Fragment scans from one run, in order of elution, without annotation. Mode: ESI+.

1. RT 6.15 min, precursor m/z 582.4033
85.0968 6
177.1143 5
190.9268 4
196.1354 5
301.2887 4
345.2818 4
409.3684 4
545.5054 5
558.0203 6
561.5033 9
562.5148 4
579.3497 7
579.4144 16
579.5885 4
580.4329 14
580.6794 6
580.9031 4
582.4026 100

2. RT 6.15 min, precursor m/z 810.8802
99.0790 11
117.0869 13
195.8040 12
200.1400 11
215.1620 15
231.0696 13
251.1408 11
356.9330 10
365.1399 18
366.1312 14
471.3111 22
511.3337 11
781.5320 12
807.5160 11
808.4039 14
808.5931 23
808.9022 15
810.8760 100

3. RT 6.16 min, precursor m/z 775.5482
99.0770 25
115.0719 71
117.0887 59
157.1001 49
175.1305 92
186.1236 92
215.1475 53
233.1780 44
244.1637 66
273.1873 100
302.2094 42
331.2289 65
447.3003 36
505.3369 62
563.3809 42
679.4563 33
680.4667 25
773.5722 27

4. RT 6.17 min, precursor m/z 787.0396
99.0743 5
117.0880 6
186.1225 8
273.1913 6
337.1050 7
365.1367 20
366.1398 3
367.1430 4
471.3160 3
779.8204 4
783.5568 17
783.8692 18
784.0412 5
784.2191 9
784.5797 12
785.0540 3
785.5324 20
787.0425 100

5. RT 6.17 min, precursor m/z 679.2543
165.1215 2
166.1171 2
173.0983 2
175.1324 2
215.1427 2
235.1827 2
244.1689 3
261.1124 5
337.1026 34
338.1130 12
342.2160 3
365.1351 100
366.1407 19
367.1306 2
603.4399 2
664.6195 2
677.4392 4
677.4989 7

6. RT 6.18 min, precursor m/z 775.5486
81.0258 37
101.0926 37
117.0866 62
157.1004 42
175.1331 86
186.1224 91
215.1451 100
233.1748 32
244.1657 82
273.1857 88
302.2069 51
331.2274 36
331.7317 28
389.2567 33
447.2900 55
505.3387 33
563.3765 35
679.4690 27

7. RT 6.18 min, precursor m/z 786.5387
99.0750 2
117.0874 3
175.1300 3
206.1438 2
302.2025 2
365.1399 7
366.1394 3
563.3737 2
588.5413 2
679.4564 3
775.5677 2
783.5312 8
783.5834 10
783.8641 3
784.0543 4
784.2064 5
784.5707 9
786.5396 100

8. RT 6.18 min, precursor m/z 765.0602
101.0914 26
108.0819 51
115.0718 26
117.0888 48
137.1033 59
157.1167 22
159.1371 23
166.1255 33
175.1302 100
195.1448 21
204.1545 64
233.1748 87
262.1978 49
291.2158 18
358.2628 16
425.3130 18
761.2617 16
762.5480 18

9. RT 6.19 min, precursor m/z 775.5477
99.0756 33
117.0867 72
157.1198 41
175.1338 60
185.1143 35
186.1213 100
206.1394 35
215.1443 92
233.1720 53
244.1661 88
273.1861 80
302.2082 55
331.2297 33
389.2516 39
447.2932 36
505.3380 35
621.4224 41
775.5414 47

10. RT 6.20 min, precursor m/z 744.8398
159.1039 7
175.1286 8
215.1436 9
223.0578 7
273.1800 8
369.2618 8
398.3389 9
502.9113 7
686.8461 9
731.5002 16
740.9412 7
741.5135 10
741.5842 18
741.9035 7
742.4965 16
742.5745 7
742.9894 14
744.8445 100

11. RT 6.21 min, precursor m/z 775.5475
99.0756 45
101.0913 30
117.0874 86
157.1003 35
157.1187 29
175.1317 55
185.1140 29
186.1223 90
215.1448 84
233.1736 43
244.1653 100
273.1865 60
302.2071 69
331.2237 43
389.2526 38
505.3324 40
621.4185 37
775.5411 43

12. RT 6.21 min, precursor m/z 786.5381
117.0865 1
186.1233 2
215.1412 1
244.1631 1
273.1854 1
331.2195 1
365.1330 1
389.2483 1
447.2925 1
563.3732 1
588.5359 1
604.5345 1
679.4572 1
783.5477 2
783.8678 3
784.0635 5
784.5568 4
786.5359 100

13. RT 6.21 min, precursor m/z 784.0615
99.0758 38
157.1006 39
175.1282 100
244.1678 44
328.3253 39
337.1044 36
365.1473 47
366.1401 51
389.2378 41
503.3388 34
505.3286 39
588.5352 51
621.4268 42
737.5339 39
781.5991 71
782.2247 34
782.5595 42
784.0652 91

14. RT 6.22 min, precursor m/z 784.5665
97.0648 29
101.0912 28
117.0851 52
206.1395 28
215.1444 46
233.1728 40
365.1487 23
366.1450 31
447.2898 25
563.3712 32
604.5325 39
605.5356 39
621.4194 27
737.5018 37
778.7371 27
781.5056 27
781.6202 51
784.5624 100

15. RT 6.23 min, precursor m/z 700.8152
101.0951 9
147.0456 12
177.1134 11
256.2560 11
262.2546 26
263.2573 9
309.2787 11
337.0977 15
365.1365 10
478.4214 9
518.4891 18
680.5599 14
681.5486 12
697.5278 12
697.5989 12
698.3356 10
698.5458 15
700.8145 100

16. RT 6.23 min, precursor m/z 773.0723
99.0758 34
115.0714 28
117.0870 77
157.1006 38
175.1317 41
186.1228 100
215.1441 68
233.1741 30
244.1651 54
273.1862 62
302.2085 40
331.2208 28
389.2534 29
447.2956 39
505.3359 46
563.3794 38
621.4141 38
771.5122 52

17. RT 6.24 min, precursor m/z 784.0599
99.0740 20
115.0732 29
117.0874 22
137.1050 25
175.1306 40
186.1210 19
233.1745 32
244.1629 23
302.2046 22
365.1350 43
563.3682 21
621.4193 26
679.4639 31
766.5895 19
775.5488 22
781.5844 35
782.5107 27
784.0604 100

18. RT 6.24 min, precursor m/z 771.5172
99.0764 34
101.0913 39
117.0877 80
157.1020 34
175.1308 66
185.1133 31
186.1238 43
215.1440 56
233.1738 50
244.1659 50
273.1868 47
302.2028 42
331.2238 34
389.2490 30
505.3352 45
563.3732 40
737.4937 32
771.5168 100

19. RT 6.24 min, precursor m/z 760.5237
87.0364 18
99.0754 29
108.0822 59
115.0707 25
117.0877 56
137.1054 37
157.1190 55
159.1349 25
166.1269 35
175.1327 100
195.1468 19
200.1171 18
204.1533 35
233.1731 66
262.1997 28
291.2161 42
349.2581 22
367.2690 23

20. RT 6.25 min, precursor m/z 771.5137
99.0772 33
101.0917 32
117.0873 74
157.1199 38
175.1311 60
186.1230 98
215.1426 83
233.1749 45
244.1674 76
273.1865 82
291.2192 30
302.2138 49
389.2548 35
447.2935 46
505.3351 39
621.4213 31
737.4943 28
771.5160 100

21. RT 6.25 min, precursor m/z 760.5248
99.0752 24
108.0818 43
115.0725 31
117.0867 65
137.1032 35
157.1192 46
166.1282 21
175.1299 100
204.1548 36
233.1756 74
262.1937 21
291.2191 23
320.2353 14
349.2571 20
367.2696 27
425.3075 15
483.3527 15
757.5305 18

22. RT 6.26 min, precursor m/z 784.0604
157.1064 24
157.1179 23
159.1330 18
175.1223 18
186.1221 82
215.1418 25
233.1740 69
273.1903 25
365.1384 34
389.2452 23
447.2993 44
563.3779 17
679.4648 20
780.0375 17
780.5401 27
781.5228 19
781.5894 35
784.0639 100

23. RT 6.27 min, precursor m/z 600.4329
81.0267 56
85.0962 56
115.1078 52
117.0882 54
137.1046 31
173.1510 70
174.1548 35
185.1353 58
185.1901 29
214.1560 41
230.2233 29
231.1944 70
347.2713 36
429.2794 36
435.2912 32
459.2718 40
597.4626 78
600.4349 100

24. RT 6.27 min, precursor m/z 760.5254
87.0413 18
99.0752 25
108.0817 23
115.0716 34
117.0861 77
137.1018 37
157.1221 29
166.1240 53
175.1305 100
195.1475 20
200.1200 29
204.1544 34
229.1368 20
233.1716 84
262.1938 42
291.2152 59
349.2579 31
425.3166 29

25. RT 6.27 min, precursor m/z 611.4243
87.0280 5
123.0768 5
133.0889 5
166.0883 5
183.1062 5
206.1213 5
214.1548 7
337.1054 8
387.1853 5
413.3859 5
425.3775 11
532.7529 6
544.3416 5
577.1283 5
608.3729 23
608.8595 9
609.4633 9
611.4227 100

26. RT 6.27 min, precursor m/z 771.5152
117.0863 28
157.1202 29
175.1321 31
186.1213 40
215.1437 46
244.1631 39
273.1905 40
447.2903 29
505.3404 24
563.3759 30
621.4181 37
622.4183 22
737.5022 24
767.4960 28
768.5125 22
769.5506 19
769.6707 33
771.5170 100

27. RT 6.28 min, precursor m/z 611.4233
165.0844 5
272.1942 6
283.1587 4
295.1537 6
339.2651 5
365.1331 5
408.2968 6
413.3704 5
423.3602 6
425.3742 5
469.3586 5
608.3666 5
608.4611 5
608.8761 8
608.9510 8
609.1405 6
609.4691 8
611.4249 100

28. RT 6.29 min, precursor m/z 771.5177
115.0723 12
157.1024 14
175.1297 21
215.1410 19
233.1718 13
244.1655 14
273.1873 13
302.2091 23
331.2288 20
337.1055 15
389.2632 17
447.2942 15
767.5045 13
768.5090 19
769.5126 13
769.6056 12
769.6733 24
771.5172 100

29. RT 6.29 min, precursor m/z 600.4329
81.0252 73
87.0401 25
115.1083 94
117.0881 42
173.1512 46
177.1104 26
185.1316 41
186.1272 29
214.1535 100
229.2180 25
231.1914 49
233.1730 25
243.1787 34
395.3701 32
413.3704 38
597.3516 25
597.4402 34
600.4365 76

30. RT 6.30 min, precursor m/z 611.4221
151.0347 3
185.1363 3
267.1569 8
312.9260 3
350.3116 3
355.0840 4
381.7192 3
396.0908 4
423.3622 7
424.3660 6
429.2847 4
525.3699 3
588.2148 3
608.3627 7
608.9500 4
609.4516 7
609.5035 4
611.4278 100

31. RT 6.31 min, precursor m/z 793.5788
81.0647 32
108.0809 93
115.0744 26
117.0877 88
137.1021 30
166.1238 43
175.1303 100
204.1528 59
233.1761 54
291.2219 28
349.2575 28
367.2660 27
383.2757 39
401.2917 40
425.3210 37
751.4710 32
775.5374 32
791.5422 40

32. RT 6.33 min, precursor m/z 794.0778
87.0406 17
108.0820 38
115.0750 30
117.0865 55
137.1014 49
157.1201 35
166.1268 19
175.1322 100
195.1464 24
204.1520 63
233.1750 66
262.1947 61
291.2192 23
292.2170 18
349.2556 26
407.2985 17
425.3158 24
775.5271 23

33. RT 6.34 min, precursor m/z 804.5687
115.0728 30
117.0874 45
157.1188 30
175.1303 77
186.1220 100
215.1443 72
233.1701 35
244.1661 88
273.1838 48
291.2181 29
302.2084 46
447.2939 48
505.3391 38
563.3781 36
621.4224 35
679.4653 34
737.5020 32
795.5444 39

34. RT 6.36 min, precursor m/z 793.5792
99.0772 30
108.0828 78
115.0713 48
117.0878 73
137.1035 56
157.1202 43
166.1249 49
175.1312 100
176.1357 18
195.1461 25
204.1529 47
231.1580 16
233.1741 93
234.1784 17
262.1931 48
291.2163 35
349.2577 27
425.3138 18

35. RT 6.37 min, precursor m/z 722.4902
137.1031 3
383.1424 5
439.2038 7
440.2007 3
495.2684 19
496.2723 6
551.3300 27
552.3359 8
607.3896 35
608.3929 17
609.3988 4
610.4132 2
663.4545 100
664.4575 42
665.4604 9
666.4591 2
685.4368 18
686.4388 6

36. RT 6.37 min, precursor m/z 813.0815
117.0870 16
215.1460 13
233.1765 27
244.1660 36
273.1803 22
293.2143 14
302.2067 19
447.2915 21
505.3351 21
506.3342 15
561.3799 15
563.3912 14
653.5888 19
679.4603 26
796.5507 15
809.6204 13
811.5310 100
813.0834 68

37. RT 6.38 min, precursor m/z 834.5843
99.0761 22
117.0830 20
173.0779 100
175.1307 18
215.1458 25
233.1749 32
244.1651 68
273.1848 42
302.2039 20
389.2619 25
476.8252 19
505.3384 32
563.3657 26
621.4238 31
679.4722 23
737.4995 22
820.5657 19
831.3725 24

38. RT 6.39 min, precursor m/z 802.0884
99.0761 26
117.0866 54
157.0996 25
175.1306 48
186.1226 82
215.1438 100
233.1728 45
244.1653 51
273.1864 69
302.2076 36
331.2290 30
389.2661 30
447.2958 34
505.3316 36
563.3753 38
621.4191 30
798.5187 26
800.5379 64

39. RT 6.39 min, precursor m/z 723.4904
327.0762 2
383.1380 3
384.1500 3
439.2075 5
440.2077 1
495.2654 17
496.2729 4
497.2683 1
551.3273 22
552.3316 7
607.3906 31
608.3976 10
609.3917 2
663.4527 100
664.4561 38
665.4575 10
685.4324 18
686.4342 4

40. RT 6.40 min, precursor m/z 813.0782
101.0918 22
117.0871 36
157.1004 27
233.1724 20
244.1594 28
389.2625 17
447.2918 22
505.3384 37
634.5804 41
652.5889 61
653.5804 17
654.6113 20
679.4656 40
737.4875 30
809.5217 27
809.6140 23
811.5312 100
813.0845 83

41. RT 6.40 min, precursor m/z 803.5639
99.0768 33
101.0916 34
117.0873 69
157.1015 41
175.1300 47
186.1226 88
215.1446 90
233.1741 41
244.1665 69
273.1862 100
302.2074 64
389.2542 49
447.2902 33
505.3387 51
563.3774 39
679.4631 43
800.5357 61
801.0311 53

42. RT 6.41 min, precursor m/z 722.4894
117.0873 1
327.0791 3
383.1389 3
439.2053 6
440.2050 2
495.2643 14
496.2685 4
551.3300 15
552.3331 6
553.3348 2
607.3934 26
608.3929 14
609.3959 3
663.4537 100
664.4575 47
665.4588 8
685.4367 16
686.4321 3

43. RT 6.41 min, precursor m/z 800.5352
117.0866 44
157.1022 21
186.1231 49
215.1444 24
233.1723 21
244.1666 41
273.1879 33
302.2040 25
389.2537 25
447.2937 30
505.3281 18
563.3756 22
621.4200 36
679.4659 18
795.5406 20
797.5141 100
798.5175 42
800.5389 40

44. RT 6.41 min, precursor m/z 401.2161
113.0527 15
133.9709 10
345.6639 9
352.6722 45
353.1839 14
353.6801 25
354.1822 27
354.6811 11
357.9963 9
360.2000 9
362.1827 11
368.0034 9
377.0007 9
378.0003 12
387.0065 13
389.7088 26
399.2486 17
399.3089 100

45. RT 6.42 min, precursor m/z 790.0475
87.0396 20
99.0780 23
108.0812 75
115.0713 28
117.0878 100
125.0792 19
137.1030 53
157.1203 73
166.1250 39
175.1315 98
195.1465 35
204.1551 34
224.1728 20
233.1743 68
262.1951 58
291.2182 26
349.2567 21
663.4611 21

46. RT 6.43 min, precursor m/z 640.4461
85.0973 9
173.1497 6
175.1277 5
177.1083 5
186.1256 5
273.2434 5
325.1903 11
337.1046 7
373.1949 5
461.3473 6
478.2066 5
636.4672 5
636.5371 5
637.4377 6
637.5199 13
638.3273 6
638.4659 6
640.4479 100

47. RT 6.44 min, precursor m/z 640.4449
126.0458 4
154.0838 4
165.1193 3
227.2344 4
232.1101 4
244.1740 4
265.2050 4
273.1238 4
325.1995 15
330.7421 4
337.1029 12
427.0250 4
597.8987 5
635.5659 4
637.4579 4
637.8976 5
638.6177 4
640.4448 100

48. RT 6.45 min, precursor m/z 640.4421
89.0570 4
117.0853 4
149.0538 4
186.1181 4
222.1456 5
231.1957 3
242.1067 3
325.1137 3
325.1966 7
337.1076 5
388.2730 4
466.8094 5
629.4664 4
637.4433 5
637.9583 5
638.4603 9
638.6116 4
640.4441 100

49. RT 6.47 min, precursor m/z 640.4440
85.0940 6
133.0845 5
137.1048 5
171.1377 5
214.1467 5
227.2076 5
325.2016 13
337.1110 11
351.1894 8
407.3092 7
636.9456 5
637.4222 19
637.5040 9
638.4258 6
638.4561 8
638.5164 15
638.5783 5
640.4473 100

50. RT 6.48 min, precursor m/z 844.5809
117.0867 3
175.1281 4
233.1721 4
291.2189 3
311.2231 3
323.0845 2
357.2672 2
401.2880 2
447.2965 2
476.3707 2
489.3631 2
523.8279 2
841.5414 38
842.0956 5
842.5430 23
842.7983 2
843.0780 5
844.5807 100

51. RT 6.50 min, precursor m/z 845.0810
186.1256 3
273.1850 3
365.1303 2
499.3489 4
505.3373 2
533.3666 3
563.3594 2
679.4625 3
737.5101 3
802.5057 2
841.1184 2
841.5379 20
842.0901 2
842.5443 10
842.6147 6
843.0890 2
843.5744 30
845.0804 100

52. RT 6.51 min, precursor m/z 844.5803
99.0730 1
175.1330 2
186.1264 1
365.1400 2
447.2925 2
499.3389 1
505.3440 2
563.3705 3
622.4335 1
679.4560 1
737.5095 2
738.5057 2
841.0892 2
841.5403 9
842.1079 9
842.5413 6
842.6020 7
844.5823 100

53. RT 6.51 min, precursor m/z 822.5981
87.0370 16
99.0772 29
101.0908 27
108.0812 19
115.0706 30
117.0871 58
137.1019 21
157.1217 29
166.1247 43
175.1309 100
195.1487 16
204.1522 20
233.1740 58
234.1805 13
262.2000 17
291.2145 29
349.2559 17
657.4742 15

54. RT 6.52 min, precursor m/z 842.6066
87.0412 20
175.1321 100
214.1406 20
215.1428 31
273.1857 23
291.2173 18
365.1440 21
389.2513 27
445.3134 18
447.2886 25
447.3194 37
499.2526 19
499.3440 23
563.3779 27
621.4214 28
839.6460 26
841.0925 18
842.6116 77

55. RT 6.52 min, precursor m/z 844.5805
157.1212 1
175.1313 1
186.1281 1
215.1457 1
233.1726 1
244.1631 1
302.2104 1
448.2920 1
505.3256 1
679.4539 2
737.4958 1
795.5433 1
841.5396 7
842.1027 8
842.5501 3
842.6044 8
842.9009 1
844.5799 100

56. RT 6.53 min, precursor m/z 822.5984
99.0759 22
101.0923 19
108.0808 38
117.0871 88
137.1037 52
157.1195 33
159.1369 17
166.1250 45
175.1312 100
176.1349 20
195.1482 27
204.1535 48
215.1621 18
233.1733 76
262.1956 67
291.2169 62
320.2370 20
349.2629 19

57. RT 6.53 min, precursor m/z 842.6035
99.0751 15
175.1340 31
179.0696 14
186.1240 16
215.1484 25
302.2073 25
365.1391 18
389.2566 16
447.2969 23
505.3441 19
563.3750 16
621.4186 28
783.8673 18
785.9565 14
793.5275 15
839.6614 36
841.0903 23
842.5987 100

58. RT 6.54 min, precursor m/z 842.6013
101.0917 19
115.0723 17
117.0895 32
157.1199 20
175.1288 20
186.1210 23
233.1781 24
244.1658 27
331.2205 20
447.2960 17
505.3318 26
563.3726 17
679.4624 16
680.4636 14
737.4871 16
833.5903 26
839.6476 39
842.6007 100

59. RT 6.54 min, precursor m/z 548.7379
87.0386 31
99.0790 62
105.0281 29
108.0801 100
115.0694 23
117.0845 96
137.1001 44
157.1214 28
175.1301 94
233.1406 26
233.1768 100
298.3461 52
309.2238 31
368.2712 25
431.2762 32
483.3465 25
541.3925 25
546.3978 42

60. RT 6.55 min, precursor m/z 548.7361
79.0592 22
87.0379 29
99.0768 9
101.0921 9
108.0815 100
115.0714 26
117.0879 93
118.0916 14
137.1029 15
157.1202 31
166.1243 28
175.1315 89
204.1557 10
233.1753 47
291.2198 12
337.1051 17
436.1009 9
511.2310 12

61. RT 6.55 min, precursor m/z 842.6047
99.0761 21
117.0862 27
175.1333 25
186.1219 29
244.1667 20
273.1886 14
337.1035 17
389.2501 25
447.2926 27
506.3372 19
525.3564 17
621.4335 24
679.4481 20
737.4891 34
795.5359 23
839.6682 37
840.6568 41
842.6086 100

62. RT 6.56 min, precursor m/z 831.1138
99.0755 37
117.0878 92
157.1033 60
175.1317 47
186.1226 99
215.1426 100
233.1753 36
244.1636 82
273.1844 70
302.2065 41
389.2509 57
447.2979 45
505.3353 57
563.3703 59
621.4176 58
679.4630 79
737.5027 42
829.5553 94

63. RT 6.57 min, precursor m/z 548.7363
87.0388 13
99.0778 18
101.0931 18
108.0816 100
115.0734 31
117.0870 86
118.0904 20
137.1035 75
157.1204 22
166.1270 49
173.1154 14
175.1305 57
233.1735 51
261.1478 10
298.3484 12
425.3128 13
426.3140 11
431.2663 23

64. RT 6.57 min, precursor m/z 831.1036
99.0773 40
117.0883 77
157.1082 40
175.1321 48
186.1217 100
215.1444 74
233.1735 41
244.1654 78
273.1839 54
302.2072 52
331.2266 56
389.2532 55
447.2913 49
505.3363 62
621.4180 63
679.4592 39
737.5001 52
829.5549 65

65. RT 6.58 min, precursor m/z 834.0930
101.0923 32
117.0862 52
157.1013 34
175.1285 46
186.1228 68
215.1440 73
233.1743 43
244.1659 100
273.1868 95
302.2096 44
331.2266 43
389.2626 31
447.2947 31
505.3386 37
563.3806 33
621.4202 40
679.4590 30
737.5029 34

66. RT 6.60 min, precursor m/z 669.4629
137.0573 5
149.0603 5
157.1004 7
166.1285 5
185.1400 5
195.8048 5
233.1729 6
243.1802 5
325.2038 5
337.0989 5
365.1469 6
665.9779 5
666.4396 31
667.4399 9
667.4778 6
667.5098 6
667.5702 6
669.4677 100

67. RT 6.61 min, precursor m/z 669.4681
117.0898 5
301.0512 4
312.2214 4
353.0931 5
358.2578 7
365.1424 7
366.1368 9
397.1231 5
411.3600 5
628.9783 5
649.3889 5
650.6559 5
665.5681 5
666.4353 25
667.4282 7
667.4809 11
667.5406 19
669.4700 100

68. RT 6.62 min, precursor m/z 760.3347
89.0539 18
99.0777 14
171.1219 15
175.1313 41
189.0869 23
305.8630 15
337.1047 23
349.7139 15
355.2280 17
483.3623 16
525.8472 19
704.0814 15
756.8428 20
757.5359 26
757.5803 22
757.8807 28
758.5291 43
760.3353 100

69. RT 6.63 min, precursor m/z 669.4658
85.0980 8
159.1350 5
243.1857 5
255.1298 5
293.2015 6
325.2002 5
365.1371 12
369.0802 6
400.1075 5
619.5288 5
627.7601 6
665.4343 13
666.4377 32
666.9734 10
667.4376 17
667.4962 12
667.5528 20
669.4639 100

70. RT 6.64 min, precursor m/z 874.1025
137.1047 5
157.1206 7
159.1150 5
217.1066 9
233.1751 8
244.1647 8
286.8555 6
300.8768 5
306.2035 5
389.2596 7
563.3787 7
610.8112 5
789.6558 5
870.6339 7
871.5983 6
871.6527 9
872.5934 61
874.1020 100

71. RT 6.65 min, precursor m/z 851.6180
99.0768 36
101.0889 24
108.0847 36
117.0894 45
137.1055 30
157.1189 33
159.1367 20
166.1264 27
175.1297 100
195.1481 52
233.1707 53
262.1987 28
291.2173 23
337.0970 19
371.1128 16
389.2683 17
425.3141 18
847.6499 23

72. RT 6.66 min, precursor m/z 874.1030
117.0860 7
215.1432 6
217.1087 5
267.1798 4
273.1927 4
314.2079 4
505.3297 8
554.8625 6
621.4185 7
707.3770 4
853.5719 6
870.5910 5
870.6302 9
871.1163 9
871.6186 16
872.1238 5
872.5947 61
874.1030 100

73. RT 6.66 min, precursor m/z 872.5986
81.0268 15
163.0733 8
192.0990 9
195.1437 9
227.2048 8
233.1748 12
273.1922 18
286.8577 12
291.1138 8
291.2160 11
447.3032 9
728.9958 11
737.4966 12
763.6332 10
853.5763 10
868.5308 10
871.0960 12
872.5944 100

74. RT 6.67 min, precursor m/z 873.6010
117.0827 3
175.1328 2
186.1199 4
201.1713 2
206.0039 2
289.1615 2
302.1967 2
337.1027 2
496.3366 4
587.4099 2
737.4984 2
790.0001 2
822.8716 2
866.2976 2
871.1228 8
871.5627 2
871.6279 12
873.5969 100

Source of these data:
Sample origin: Homo sapiens
MS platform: maXis
Study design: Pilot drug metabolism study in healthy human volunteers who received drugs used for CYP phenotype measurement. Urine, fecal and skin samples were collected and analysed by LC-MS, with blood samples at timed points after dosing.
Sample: clinical group: healthy; material: skin
Data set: DrugMetabolism
